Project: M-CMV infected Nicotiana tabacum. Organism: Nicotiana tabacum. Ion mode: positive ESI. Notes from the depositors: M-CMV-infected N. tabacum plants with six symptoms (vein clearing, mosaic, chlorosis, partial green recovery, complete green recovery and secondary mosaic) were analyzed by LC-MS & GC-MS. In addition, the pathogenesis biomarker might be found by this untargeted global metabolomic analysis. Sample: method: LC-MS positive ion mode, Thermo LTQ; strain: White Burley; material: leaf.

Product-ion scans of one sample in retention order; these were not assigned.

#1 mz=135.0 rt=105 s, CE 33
<mz_values>89.0 135.0</mz_values>
<intensity_values>100 18</intensity_values>

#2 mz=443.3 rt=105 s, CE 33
<mz_values>281.0 282.2</mz_values>
<intensity_values>100 13</intensity_values>

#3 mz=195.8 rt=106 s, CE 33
<mz_values>163.9 162.9 178.1 177.2</mz_values>
<intensity_values>100 12 11 4</intensity_values>

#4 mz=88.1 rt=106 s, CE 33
<mz_values>87.9 71.0</mz_values>
<intensity_values>100 1</intensity_values>

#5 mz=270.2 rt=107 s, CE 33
<mz_values>253.0</mz_values>
<intensity_values>100</intensity_values>

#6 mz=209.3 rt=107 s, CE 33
<mz_values>192.0 192.9 134.0 190.9</mz_values>
<intensity_values>100 52 9 7</intensity_values>

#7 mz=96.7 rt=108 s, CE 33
<mz_values>97.0 95.9</mz_values>
<intensity_values>100 62</intensity_values>

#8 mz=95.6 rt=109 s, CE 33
<mz_values>95.9 94.9</mz_values>
<intensity_values>100 90</intensity_values>

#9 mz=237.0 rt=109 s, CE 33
<mz_values>220.2 219.2 218.3 159.1 163.0 203.9 191.0 190.0 177.1 201.0 176.1 206.1 193.0 205.0 88.0 209.1 179.1 192.0 172.8</mz_values>
<intensity_values>100 56 25 23 14 10 9 9 8 8 8 6 6 5 5 5 5 4 4</intensity_values>

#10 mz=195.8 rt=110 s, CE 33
<mz_values>163.9 162.9 181.7 178.1 177.1</mz_values>
<intensity_values>100 9 5 4 4</intensity_values>

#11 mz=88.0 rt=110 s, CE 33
<mz_values>87.9 71.0</mz_values>
<intensity_values>100 1</intensity_values>

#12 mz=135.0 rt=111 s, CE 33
<mz_values>88.9 135.2</mz_values>
<intensity_values>100 28</intensity_values>

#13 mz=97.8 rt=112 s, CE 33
<mz_values>98.0 68.9 79.0</mz_values>
<intensity_values>100 1 1</intensity_values>

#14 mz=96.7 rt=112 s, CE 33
<mz_values>96.9 69.0</mz_values>
<intensity_values>100 1</intensity_values>

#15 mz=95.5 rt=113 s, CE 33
<mz_values>96.0 94.9</mz_values>
<intensity_values>100 98</intensity_values>

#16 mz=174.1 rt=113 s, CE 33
<mz_values>128.0 127.0 126.0 157.0 156.0</mz_values>
<intensity_values>100 59 10 5 5</intensity_values>

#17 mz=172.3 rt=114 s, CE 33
<mz_values>127.1 126.0 125.0 155.0 156.1</mz_values>
<intensity_values>100 86 25 5 5</intensity_values>

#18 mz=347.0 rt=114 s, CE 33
<mz_values>173.1 174.0 175.2 172.1 127.1 128.1</mz_values>
<intensity_values>100 95 6 6 5 4</intensity_values>

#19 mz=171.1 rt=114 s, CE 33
<mz_values>126.1 125.1 124.1 154.1 155.1</mz_values>
<intensity_values>100 90 18 5 4</intensity_values>

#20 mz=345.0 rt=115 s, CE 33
<mz_values>172.2 173.1 174.1 171.2 126.0 127.0</mz_values>
<intensity_values>100 76 71 56 5 4</intensity_values>

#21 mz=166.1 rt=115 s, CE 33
<mz_values>120.0 148.8 121.0</mz_values>
<intensity_values>100 5 4</intensity_values>

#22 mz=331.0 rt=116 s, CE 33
<mz_values>165.9 120.0</mz_values>
<intensity_values>100 8</intensity_values>

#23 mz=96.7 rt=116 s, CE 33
<mz_values>96.9 68.9</mz_values>
<intensity_values>100 1</intensity_values>

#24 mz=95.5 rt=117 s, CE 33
<mz_values>95.9 67.0</mz_values>
<intensity_values>100 1</intensity_values>

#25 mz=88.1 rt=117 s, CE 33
<mz_values>87.9 87.0</mz_values>
<intensity_values>100 5</intensity_values>

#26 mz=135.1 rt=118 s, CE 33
<mz_values>89.0 135.1</mz_values>
<intensity_values>100 31</intensity_values>

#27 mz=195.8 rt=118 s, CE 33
<mz_values>163.9 150.0 162.9 181.7 178.1 177.2</mz_values>
<intensity_values>100 54 11 5 5 4</intensity_values>

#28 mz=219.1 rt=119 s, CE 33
<mz_values>201.1 173.1 132.1</mz_values>
<intensity_values>100 86 53</intensity_values>

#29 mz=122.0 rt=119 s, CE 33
<mz_values>104.9 121.9</mz_values>
<intensity_values>100 27</intensity_values>

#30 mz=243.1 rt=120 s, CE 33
<mz_values>122.0 105.1</mz_values>
<intensity_values>100 4</intensity_values>

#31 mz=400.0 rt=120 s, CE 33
<mz_values>121.9 279.1</mz_values>
<intensity_values>100 32</intensity_values>

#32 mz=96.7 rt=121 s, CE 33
<mz_values>97.0 95.9</mz_values>
<intensity_values>100 75</intensity_values>

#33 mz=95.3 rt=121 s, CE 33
<mz_values>95.0 94.0</mz_values>
<intensity_values>100 29</intensity_values>

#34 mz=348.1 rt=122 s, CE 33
<mz_values>169.0 330.9 329.2 180.0 313.1</mz_values>
<intensity_values>100 34 22 10 7</intensity_values>

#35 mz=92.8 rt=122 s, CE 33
<mz_values>93.0 74.0 91.1 75.0</mz_values>
<intensity_values>100 2 1 1</intensity_values>

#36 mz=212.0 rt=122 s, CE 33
<mz_values>195.0</mz_values>
<intensity_values>100</intensity_values>

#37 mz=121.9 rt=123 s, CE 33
<mz_values>104.9 122.0</mz_values>
<intensity_values>100 27</intensity_values>

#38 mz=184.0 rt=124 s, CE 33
<mz_values>167.0 123.9 166.1 165.1</mz_values>
<intensity_values>100 21 10 5</intensity_values>

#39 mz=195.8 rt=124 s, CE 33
<mz_values>163.9 163.1 178.0 181.8 178.9</mz_values>
<intensity_values>100 14 6 5 4</intensity_values>

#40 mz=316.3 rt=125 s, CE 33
<mz_values>216.1 176.1 217.1 260.1</mz_values>
<intensity_values>100 11 9 5</intensity_values>

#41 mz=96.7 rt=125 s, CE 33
<mz_values>96.9 68.9</mz_values>
<intensity_values>100 1</intensity_values>

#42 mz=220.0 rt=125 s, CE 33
<mz_values>202.2 90.0 184.1</mz_values>
<intensity_values>100 34 25</intensity_values>

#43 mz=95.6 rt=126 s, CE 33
<mz_values>95.0 95.9</mz_values>
<intensity_values>100 79</intensity_values>

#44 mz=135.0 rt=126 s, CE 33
<mz_values>88.9 134.9</mz_values>
<intensity_values>100 29</intensity_values>

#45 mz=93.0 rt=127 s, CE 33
<mz_values>92.9 74.7 88.9 61.0</mz_values>
<intensity_values>100 3 1 1</intensity_values>

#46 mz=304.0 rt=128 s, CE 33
<mz_values>287.0 286.3 199.1</mz_values>
<intensity_values>100 29 26</intensity_values>

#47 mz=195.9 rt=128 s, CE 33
<mz_values>163.8 163.0 178.0 181.8</mz_values>
<intensity_values>100 14 6 4</intensity_values>

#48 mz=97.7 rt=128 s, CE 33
<mz_values>97.8 68.9 54.9</mz_values>
<intensity_values>100 3 2</intensity_values>

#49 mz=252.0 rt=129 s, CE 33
<mz_values>235.0</mz_values>
<intensity_values>100</intensity_values>

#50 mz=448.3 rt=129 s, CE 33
<mz_values>259.1 301.2 430.3 406.3 284.3 319.2 302.2 431.4 260.2 277.3 407.4 388.2 320.3 285.2 402.3 413.2</mz_values>
<intensity_values>100 81 69 56 42 38 29 27 16 13 10 10 7 7 6 5</intensity_values>

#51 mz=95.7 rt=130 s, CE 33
<mz_values>94.9 95.9</mz_values>
<intensity_values>100 80</intensity_values>
